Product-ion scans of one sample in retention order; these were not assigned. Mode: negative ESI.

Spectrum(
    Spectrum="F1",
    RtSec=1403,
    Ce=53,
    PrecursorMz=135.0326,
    mz=[50.023, 65.015, 66.010, 73.087, 89.025, 91.991, 92.026, 135.033],
    ab=[6, 41, 24, 7, 30, 17, 100, 68]
)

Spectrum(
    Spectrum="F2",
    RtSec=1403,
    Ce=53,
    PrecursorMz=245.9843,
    mz=[61.988, 74.430, 117.449, 135.799, 243.170],
    ab=[100, 2, 3, 3, 3]
)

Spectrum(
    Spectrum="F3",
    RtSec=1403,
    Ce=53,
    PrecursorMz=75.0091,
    mz=[52.127, 54.892, 55.813, 60.444, 63.196, 66.202, 70.056, 70.671, 72.169, 75.009],
    ab=[8, 8, 8, 9, 8, 8, 8, 9, 8, 100]
)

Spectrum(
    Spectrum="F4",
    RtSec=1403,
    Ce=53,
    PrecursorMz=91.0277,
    mz=[55.284, 60.299, 72.244],
    ab=[81, 83, 100]
)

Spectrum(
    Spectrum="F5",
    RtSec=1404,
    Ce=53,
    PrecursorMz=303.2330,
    mz=[56.371, 62.569, 63.167, 64.805, 74.829, 89.487, 90.753, 125.037, 140.410, 152.544],
    ab=[59, 60, 61, 72, 63, 67, 70, 100, 75, 72]
)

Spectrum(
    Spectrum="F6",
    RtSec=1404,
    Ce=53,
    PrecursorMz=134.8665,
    mz=[65.014, 66.010, 89.025, 91.990, 92.026, 134.867],
    ab=[49, 12, 18, 10, 100, 61]
)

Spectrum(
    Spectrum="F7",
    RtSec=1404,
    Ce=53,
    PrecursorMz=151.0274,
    mz=[55.473, 84.962, 90.820, 96.529, 108.022, 151.028],
    ab=[55, 53, 60, 60, 93, 100]
)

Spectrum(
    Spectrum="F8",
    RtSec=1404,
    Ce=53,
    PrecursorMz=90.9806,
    mz=[63.094, 78.590],
    ab=[100, 88]
)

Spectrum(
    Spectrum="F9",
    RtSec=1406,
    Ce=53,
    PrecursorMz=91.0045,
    mz=[88.668],
    ab=[100]
)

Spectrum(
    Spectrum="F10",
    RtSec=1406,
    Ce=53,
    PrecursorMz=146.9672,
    mz=[61.988],
    ab=[100]
)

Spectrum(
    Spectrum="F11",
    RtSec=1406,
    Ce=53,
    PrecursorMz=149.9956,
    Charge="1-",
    mz=[52.567, 57.287, 57.428, 59.331, 68.539, 75.035, 129.960, 132.445, 144.776],
    ab=[81, 71, 74, 90, 87, 88, 100, 91, 92]
)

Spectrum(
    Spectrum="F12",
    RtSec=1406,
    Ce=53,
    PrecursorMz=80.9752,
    mz=[68.368],
    ab=[100]
)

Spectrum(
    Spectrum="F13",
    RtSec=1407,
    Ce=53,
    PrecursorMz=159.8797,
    mz=[54.082, 61.989, 74.084, 141.869, 159.880],
    ab=[11, 56, 12, 100, 67]
)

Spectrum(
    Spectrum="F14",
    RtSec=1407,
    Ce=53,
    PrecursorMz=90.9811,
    mz=[52.223, 55.995, 58.797, 61.548, 76.553, 82.013, 86.717],
    ab=[76, 82, 79, 86, 91, 92, 100]
)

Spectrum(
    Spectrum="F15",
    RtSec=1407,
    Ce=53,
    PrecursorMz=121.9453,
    mz=[61.988, 91.992, 108.074, 117.913],
    ab=[100, 19, 13, 11]
)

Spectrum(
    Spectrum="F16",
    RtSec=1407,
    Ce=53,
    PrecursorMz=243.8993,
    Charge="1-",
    mz=[53.834, 55.750, 61.504, 61.988, 63.566, 69.266, 91.991, 115.458, 122.055, 234.333],
    ab=[13, 14, 15, 100, 15, 15, 50, 15, 19, 16]
)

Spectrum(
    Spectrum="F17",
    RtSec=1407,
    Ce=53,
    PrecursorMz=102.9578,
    mz=[59.014, 64.265, 64.889, 64.994, 65.448, 86.196, 89.670],
    ab=[85, 87, 83, 78, 82, 92, 100]
)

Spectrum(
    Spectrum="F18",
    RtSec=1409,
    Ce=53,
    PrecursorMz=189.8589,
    mz=[61.988, 143.867, 161.877, 189.859],
    ab=[100, 54, 35, 5]
)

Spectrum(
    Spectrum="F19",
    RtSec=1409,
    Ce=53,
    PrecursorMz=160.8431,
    mz=[68.059, 91.993, 101.973, 160.843],
    ab=[2, 3, 2, 100]
)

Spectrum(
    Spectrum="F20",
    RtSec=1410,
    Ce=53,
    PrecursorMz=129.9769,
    mz=[61.988, 77.278, 98.785, 111.566],
    ab=[100, 3, 3, 3]
)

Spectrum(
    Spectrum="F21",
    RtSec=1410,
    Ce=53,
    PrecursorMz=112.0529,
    mz=[53.746, 55.705, 58.824, 59.463, 74.129, 85.346, 100.833, 112.053],
    ab=[9, 11, 10, 10, 12, 10, 11, 100]
)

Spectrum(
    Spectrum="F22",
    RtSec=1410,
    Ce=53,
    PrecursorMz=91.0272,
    mz=[53.508, 57.551, 64.494],
    ab=[76, 78, 100]
)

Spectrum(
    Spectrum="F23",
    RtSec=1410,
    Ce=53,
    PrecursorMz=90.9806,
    mz=[52.575, 59.220, 63.988, 86.706],
    ab=[81, 85, 84, 100]
)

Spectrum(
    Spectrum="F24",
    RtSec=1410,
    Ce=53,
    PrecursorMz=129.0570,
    mz=[55.903, 71.914, 84.944, 96.079, 100.902],
    ab=[23, 24, 100, 31, 27]
)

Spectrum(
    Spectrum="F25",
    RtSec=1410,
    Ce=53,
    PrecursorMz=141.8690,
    mz=[55.631, 92.188, 100.867, 117.785],
    ab=[85, 99, 100, 93]
)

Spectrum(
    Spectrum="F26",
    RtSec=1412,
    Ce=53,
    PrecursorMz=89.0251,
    mz=[69.167, 71.014, 82.645, 87.009, 89.025],
    ab=[1, 3, 1, 3, 100]
)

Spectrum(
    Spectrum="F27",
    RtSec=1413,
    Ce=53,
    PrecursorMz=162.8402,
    mz=[61.988, 74.436, 91.989, 162.840],
    ab=[11, 2, 4, 100]
)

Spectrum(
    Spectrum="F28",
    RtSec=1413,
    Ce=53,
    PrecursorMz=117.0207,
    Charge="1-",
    mz=[62.979, 73.030, 91.989, 91.993, 99.927, 109.142, 117.021],
    ab=[8, 100, 12, 11, 10, 10, 14]
)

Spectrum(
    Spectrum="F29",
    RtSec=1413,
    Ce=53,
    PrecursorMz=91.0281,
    mz=[75.491],
    ab=[100]
)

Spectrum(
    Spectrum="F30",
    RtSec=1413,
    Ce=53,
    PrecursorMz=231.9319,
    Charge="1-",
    mz=[61.988, 91.988, 91.993, 99.927],
    ab=[100, 23, 23, 32]
)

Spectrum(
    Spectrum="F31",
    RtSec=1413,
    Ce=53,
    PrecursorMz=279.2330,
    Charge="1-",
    mz=[61.954, 76.043, 91.988, 91.994, 165.125, 175.824],
    ab=[41, 48, 93, 100, 48, 52]
)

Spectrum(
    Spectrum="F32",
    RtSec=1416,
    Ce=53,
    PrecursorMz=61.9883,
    mz=[61.988],
    ab=[100]
)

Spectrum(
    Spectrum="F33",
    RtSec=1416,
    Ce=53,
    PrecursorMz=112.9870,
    mz=[68.996, 91.990, 112.987],
    ab=[100, 2, 4]
)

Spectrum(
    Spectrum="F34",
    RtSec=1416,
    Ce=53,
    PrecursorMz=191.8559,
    mz=[53.982, 58.935, 61.988, 71.071, 133.041, 145.864, 163.875],
    ab=[4, 4, 100, 5, 6, 43, 31]
)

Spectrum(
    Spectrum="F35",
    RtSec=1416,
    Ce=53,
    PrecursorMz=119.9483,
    mz=[61.988, 75.317, 92.083, 112.343],
    ab=[100, 4, 4, 3]
)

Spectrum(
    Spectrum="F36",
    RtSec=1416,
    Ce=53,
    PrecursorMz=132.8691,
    mz=[65.959, 68.996, 95.979, 132.869],
    ab=[15, 56, 15, 100]
)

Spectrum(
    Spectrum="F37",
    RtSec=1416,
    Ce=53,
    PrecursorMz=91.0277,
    mz=[51.767, 51.770, 58.575, 59.790, 64.618, 82.479],
    ab=[84, 97, 91, 93, 93, 100]
)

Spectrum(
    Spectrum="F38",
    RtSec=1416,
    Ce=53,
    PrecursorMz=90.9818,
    mz=[50.094, 57.859, 66.154, 85.732],
    ab=[73, 100, 68, 75]
)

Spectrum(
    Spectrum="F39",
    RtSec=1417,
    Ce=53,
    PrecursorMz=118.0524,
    mz=[56.651, 66.493, 70.574, 75.671, 77.541, 78.307, 89.755],
    ab=[88, 76, 82, 100, 89, 86, 92]
)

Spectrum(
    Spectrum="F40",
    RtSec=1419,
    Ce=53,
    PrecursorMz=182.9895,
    mz=[68.996, 112.987],
    ab=[100, 23]
)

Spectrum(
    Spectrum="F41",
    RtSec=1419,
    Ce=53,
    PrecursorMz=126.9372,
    mz=[53.586, 82.947, 91.992, 108.172, 115.440],
    ab=[9, 100, 19, 11, 12]
)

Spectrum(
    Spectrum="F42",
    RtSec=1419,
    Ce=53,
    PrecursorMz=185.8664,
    mz=[57.976, 61.988, 91.991, 129.057, 139.874, 157.885],
    ab=[14, 100, 9, 9, 49, 34]
)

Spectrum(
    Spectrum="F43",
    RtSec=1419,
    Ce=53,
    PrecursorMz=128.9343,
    mz=[84.944, 89.857, 91.993],
    ab=[100, 20, 32]
)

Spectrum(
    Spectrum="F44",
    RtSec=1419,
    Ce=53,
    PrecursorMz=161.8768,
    mz=[51.378, 85.625, 118.197, 125.212, 135.612, 142.357, 143.867, 154.021, 161.877],
    ab=[24, 31, 33, 32, 34, 31, 100, 36, 93]
)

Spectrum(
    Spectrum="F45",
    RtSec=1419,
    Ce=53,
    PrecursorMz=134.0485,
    mz=[51.104, 55.255, 76.443, 83.419, 91.993, 107.038, 112.574, 123.221, 134.049],
    ab=[13, 17, 14, 15, 21, 46, 15, 18, 100]
)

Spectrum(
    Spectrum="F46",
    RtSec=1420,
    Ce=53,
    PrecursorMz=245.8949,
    mz=[61.988, 78.944],
    ab=[100, 2]
)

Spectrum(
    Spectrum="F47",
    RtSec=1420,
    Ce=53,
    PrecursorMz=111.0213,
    mz=[51.202, 54.054, 61.457, 75.268, 78.959, 82.734, 111.022],
    ab=[38, 44, 41, 46, 55, 56, 100]
)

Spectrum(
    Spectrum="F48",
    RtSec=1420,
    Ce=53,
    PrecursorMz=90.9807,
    mz=[58.419, 59.470, 60.870],
    ab=[89, 97, 100]
)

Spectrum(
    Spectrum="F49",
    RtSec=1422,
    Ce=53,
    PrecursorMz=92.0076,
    mz=[55.927, 57.020, 83.074],
    ab=[85, 100, 87]
)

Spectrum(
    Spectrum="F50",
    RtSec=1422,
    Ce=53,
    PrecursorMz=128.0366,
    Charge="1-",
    mz=[51.593, 57.755, 61.884, 68.334, 90.994, 128.037],
    ab=[6, 5, 6, 6, 6, 100]
)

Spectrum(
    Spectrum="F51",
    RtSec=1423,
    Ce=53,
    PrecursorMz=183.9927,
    mz=[57.976, 68.996, 69.999, 91.994, 98.975, 108.955, 113.990, 126.955],
    ab=[54, 100, 55, 15, 15, 15, 27, 14]
)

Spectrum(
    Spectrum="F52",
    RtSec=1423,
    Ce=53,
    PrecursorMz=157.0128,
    mz=[57.062, 60.288, 89.025, 89.688, 103.020, 116.416, 126.549, 128.227],
    ab=[34, 35, 100, 32, 39, 36, 38, 36]
)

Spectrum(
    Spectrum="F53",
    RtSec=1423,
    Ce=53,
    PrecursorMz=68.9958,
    mz=[51.423, 51.545, 52.167, 53.110, 53.773, 55.464, 60.634],
    ab=[100, 79, 83, 88, 84, 86, 91]
)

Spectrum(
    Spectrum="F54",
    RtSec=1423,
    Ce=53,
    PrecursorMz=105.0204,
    mz=[54.923, 59.014, 91.989, 103.034],
    ab=[14, 100, 23, 19]
)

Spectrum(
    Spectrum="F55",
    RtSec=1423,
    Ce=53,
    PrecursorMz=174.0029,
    mz=[61.988, 63.462],
    ab=[100, 7]
)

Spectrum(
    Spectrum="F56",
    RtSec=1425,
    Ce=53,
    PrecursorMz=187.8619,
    mz=[61.988, 141.869, 159.880, 187.862],
    ab=[100, 64, 45, 5]
)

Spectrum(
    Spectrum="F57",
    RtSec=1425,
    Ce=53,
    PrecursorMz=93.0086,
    mz=[55.901, 64.062, 66.026, 71.002, 75.981, 78.874, 90.027],
    ab=[71, 90, 86, 86, 73, 94, 100]
)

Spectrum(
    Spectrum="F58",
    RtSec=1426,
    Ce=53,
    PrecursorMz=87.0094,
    mz=[50.201, 51.365, 57.615, 65.340, 69.310, 71.510, 71.932, 76.340],
    ab=[67, 71, 75, 100, 85, 100, 82, 89]
)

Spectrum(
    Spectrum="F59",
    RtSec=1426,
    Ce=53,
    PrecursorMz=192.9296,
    mz=[58.635, 60.440, 89.926, 90.934, 91.991],
    ab=[32, 30, 46, 100, 42]
)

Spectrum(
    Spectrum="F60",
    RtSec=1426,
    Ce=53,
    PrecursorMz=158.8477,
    mz=[54.028, 57.061, 124.915, 158.848],
    ab=[44, 35, 42, 100]
)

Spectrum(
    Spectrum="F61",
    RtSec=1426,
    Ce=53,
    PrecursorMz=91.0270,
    mz=[50.512, 55.243, 55.538, 72.669, 75.661, 75.857],
    ab=[84, 85, 85, 100, 98, 81]
)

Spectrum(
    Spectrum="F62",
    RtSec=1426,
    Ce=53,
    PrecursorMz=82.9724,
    mz=[57.183, 64.249, 70.545, 79.824],
    ab=[77, 79, 100, 86]
)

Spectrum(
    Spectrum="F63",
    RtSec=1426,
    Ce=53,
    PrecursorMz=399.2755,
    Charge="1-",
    mz=[57.011, 80.053, 84.012, 214.010],
    ab=[81, 90, 90, 100]
)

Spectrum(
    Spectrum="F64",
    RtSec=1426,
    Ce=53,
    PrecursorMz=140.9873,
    mz=[68.933, 91.990, 118.145, 121.058],
    ab=[59, 100, 71, 78]
)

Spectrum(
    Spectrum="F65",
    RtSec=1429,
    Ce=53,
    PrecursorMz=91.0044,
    mz=[69.245, 75.410, 88.892],
    ab=[90, 86, 100]
)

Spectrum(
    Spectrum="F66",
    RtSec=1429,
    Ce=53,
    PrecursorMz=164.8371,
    mz=[59.091, 79.108, 91.916, 91.989, 91.994, 101.992, 127.149, 129.943, 162.150, 164.837],
    ab=[7, 8, 8, 13, 8, 8, 9, 9, 9, 100]
)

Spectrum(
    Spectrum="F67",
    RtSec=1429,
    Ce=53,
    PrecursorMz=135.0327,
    mz=[55.947, 55.967, 65.015, 89.025, 92.026, 135.033],
    ab=[8, 7, 48, 19, 100, 63]
)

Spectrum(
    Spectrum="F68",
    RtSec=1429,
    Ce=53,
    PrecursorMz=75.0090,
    mz=[64.949, 67.202, 75.009],
    ab=[14, 12, 100]
)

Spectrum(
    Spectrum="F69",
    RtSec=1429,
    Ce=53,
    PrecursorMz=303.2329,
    mz=[55.990, 68.998, 73.984, 125.037, 303.236],
    ab=[47, 58, 49, 100, 66]
)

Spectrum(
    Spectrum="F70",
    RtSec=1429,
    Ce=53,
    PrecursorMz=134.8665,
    mz=[65.015, 66.010, 68.894, 76.941, 89.025, 91.992, 92.026, 134.867],
    ab=[38, 15, 9, 8, 31, 13, 100, 59]
)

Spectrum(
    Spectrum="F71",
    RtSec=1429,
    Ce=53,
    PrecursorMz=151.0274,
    mz=[57.073, 62.968, 69.888, 71.069, 108.022, 108.970, 151.028],
    ab=[35, 37, 40, 44, 80, 46, 100]
)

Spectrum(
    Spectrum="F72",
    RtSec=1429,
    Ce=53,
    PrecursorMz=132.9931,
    mz=[68.996, 91.990, 115.005],
    ab=[100, 45, 38]
)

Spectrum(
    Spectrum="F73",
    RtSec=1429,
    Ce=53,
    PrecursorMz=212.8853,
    mz=[61.988, 91.989, 120.900, 132.768, 173.363, 180.690],
    ab=[69, 27, 100, 33, 32, 25]
)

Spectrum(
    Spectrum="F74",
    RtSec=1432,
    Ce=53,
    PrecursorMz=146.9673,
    mz=[61.988],
    ab=[100]
)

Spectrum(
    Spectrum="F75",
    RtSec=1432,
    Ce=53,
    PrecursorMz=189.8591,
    mz=[61.988, 91.992, 143.866, 161.877, 189.859],
    ab=[100, 2, 65, 47, 6]
)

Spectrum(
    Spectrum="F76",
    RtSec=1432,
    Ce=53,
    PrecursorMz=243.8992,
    mz=[61.988, 89.927, 141.140, 197.907, 217.014],
    ab=[100, 6, 2, 2, 2]
)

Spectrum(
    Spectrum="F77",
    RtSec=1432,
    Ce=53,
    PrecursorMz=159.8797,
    mz=[58.028, 61.988, 72.962, 76.916, 91.991, 127.929, 137.004, 141.869, 159.880],
    ab=[11, 45, 14, 12, 17, 14, 14, 100, 53]
)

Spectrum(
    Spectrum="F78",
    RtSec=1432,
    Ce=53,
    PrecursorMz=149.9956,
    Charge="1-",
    mz=[52.793, 60.457, 81.346, 82.117, 97.616],
    ab=[88, 93, 100, 97, 93]
)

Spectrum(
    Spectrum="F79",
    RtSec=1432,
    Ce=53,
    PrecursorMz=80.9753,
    mz=[50.519, 61.319, 72.869],
    ab=[88, 100, 97]
)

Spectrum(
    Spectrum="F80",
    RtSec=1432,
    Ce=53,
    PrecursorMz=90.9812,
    mz=[56.380, 69.586, 75.964],
    ab=[90, 87, 100]
)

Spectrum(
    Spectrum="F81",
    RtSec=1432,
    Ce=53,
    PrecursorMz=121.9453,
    mz=[59.587, 61.988, 63.309, 64.395, 69.297, 91.993, 94.359],
    ab=[10, 100, 9, 10, 9, 26, 12]
)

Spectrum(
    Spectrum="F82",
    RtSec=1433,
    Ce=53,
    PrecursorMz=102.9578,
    mz=[60.891, 79.077, 99.939],
    ab=[93, 100, 94]
)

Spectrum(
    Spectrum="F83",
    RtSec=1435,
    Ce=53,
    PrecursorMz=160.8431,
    mz=[54.914, 91.989, 146.871, 160.843],
    ab=[2, 3, 4, 100]
)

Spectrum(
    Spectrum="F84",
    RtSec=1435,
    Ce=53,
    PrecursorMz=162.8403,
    mz=[60.346, 60.996, 61.988, 92.639, 100.314, 162.840],
    ab=[2, 2, 9, 3, 3, 100]
)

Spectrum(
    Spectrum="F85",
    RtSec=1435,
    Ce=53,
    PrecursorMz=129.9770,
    mz=[57.191, 57.719, 61.988],
    ab=[3, 3, 100]
)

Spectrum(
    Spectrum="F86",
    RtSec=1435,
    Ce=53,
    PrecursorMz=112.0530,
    mz=[50.173, 52.980, 53.104, 60.310, 60.969, 84.373, 101.154, 109.505, 112.053],
    ab=[9, 8, 9, 9, 9, 10, 11, 11, 100]
)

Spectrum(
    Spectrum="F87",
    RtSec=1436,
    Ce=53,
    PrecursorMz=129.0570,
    mz=[84.944, 91.991, 102.954, 126.835],
    ab=[100, 35, 21, 20]
)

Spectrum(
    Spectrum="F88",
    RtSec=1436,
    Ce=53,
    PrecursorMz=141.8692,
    mz=[58.443, 64.601, 86.520, 88.215, 123.452, 141.869],
    ab=[88, 92, 87, 92, 100, 100]
)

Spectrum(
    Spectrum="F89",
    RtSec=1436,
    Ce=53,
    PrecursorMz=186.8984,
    mz=[52.673, 61.988, 85.418, 91.992, 116.747, 120.503, 122.896],
    ab=[9, 100, 10, 25, 11, 11, 52]
)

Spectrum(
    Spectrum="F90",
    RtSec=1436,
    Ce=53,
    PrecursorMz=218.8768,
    mz=[57.949, 61.988, 63.993, 68.996, 90.031, 110.120, 154.950, 179.927, 182.102],
    ab=[12, 100, 12, 14, 12, 13, 17, 15, 15]
)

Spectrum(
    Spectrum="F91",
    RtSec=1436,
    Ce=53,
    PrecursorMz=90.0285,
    mz=[58.030, 58.648, 60.784, 60.787, 63.952, 74.113, 75.626, 90.029],
    ab=[31, 29, 32, 33, 30, 34, 42, 100]
)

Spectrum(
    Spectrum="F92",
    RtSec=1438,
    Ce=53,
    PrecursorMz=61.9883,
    mz=[61.988],
    ab=[100]
)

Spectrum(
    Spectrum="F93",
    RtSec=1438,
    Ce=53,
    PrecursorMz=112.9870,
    mz=[68.996, 91.990, 112.987],
    ab=[100, 3, 4]
)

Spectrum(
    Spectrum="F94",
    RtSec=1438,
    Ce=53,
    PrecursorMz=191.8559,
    mz=[58.005, 60.007, 61.988, 91.989, 91.994, 92.913, 103.951, 121.016, 145.864, 163.874],
    ab=[6, 5, 100, 6, 7, 6, 6, 5, 47, 30]
)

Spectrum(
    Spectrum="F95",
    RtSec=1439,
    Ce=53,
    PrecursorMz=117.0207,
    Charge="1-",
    mz=[70.045, 73.026, 73.030, 91.993, 99.927, 117.021],
    ab=[14, 20, 100, 25, 17, 28]
)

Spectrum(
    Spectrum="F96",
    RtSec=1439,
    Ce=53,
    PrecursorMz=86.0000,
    mz=[59.074, 63.023, 86.000],
    ab=[36, 36, 100]
)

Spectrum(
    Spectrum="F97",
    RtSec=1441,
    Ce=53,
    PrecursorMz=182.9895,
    mz=[68.996, 112.987],
    ab=[100, 22]
)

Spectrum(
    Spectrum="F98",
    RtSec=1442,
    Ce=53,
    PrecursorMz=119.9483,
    mz=[61.988, 67.572, 73.503, 73.566, 75.405, 78.182, 100.169, 100.592, 113.343],
    ab=[100, 4, 4, 4, 4, 4, 4, 4, 4]
)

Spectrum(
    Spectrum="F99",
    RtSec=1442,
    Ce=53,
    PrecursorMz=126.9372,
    mz=[52.039, 82.947, 91.993],
    ab=[12, 100, 19]
)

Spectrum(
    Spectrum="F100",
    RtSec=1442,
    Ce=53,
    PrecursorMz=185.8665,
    mz=[61.988, 64.085, 98.875, 139.874, 150.194, 156.200, 157.885, 183.196],
    ab=[100, 9, 9, 60, 9, 10, 34, 9]
)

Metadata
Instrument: Thermo Q Exactive Orbitrap
This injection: run type: pooled QC; sample source: Quality Control; material: Duodenum; chromatography: HILIC; Merck SeQuant ZIC-HILIC (150 x 2.1 mm, 5 µm); treatment group: Quality Control
Dataset: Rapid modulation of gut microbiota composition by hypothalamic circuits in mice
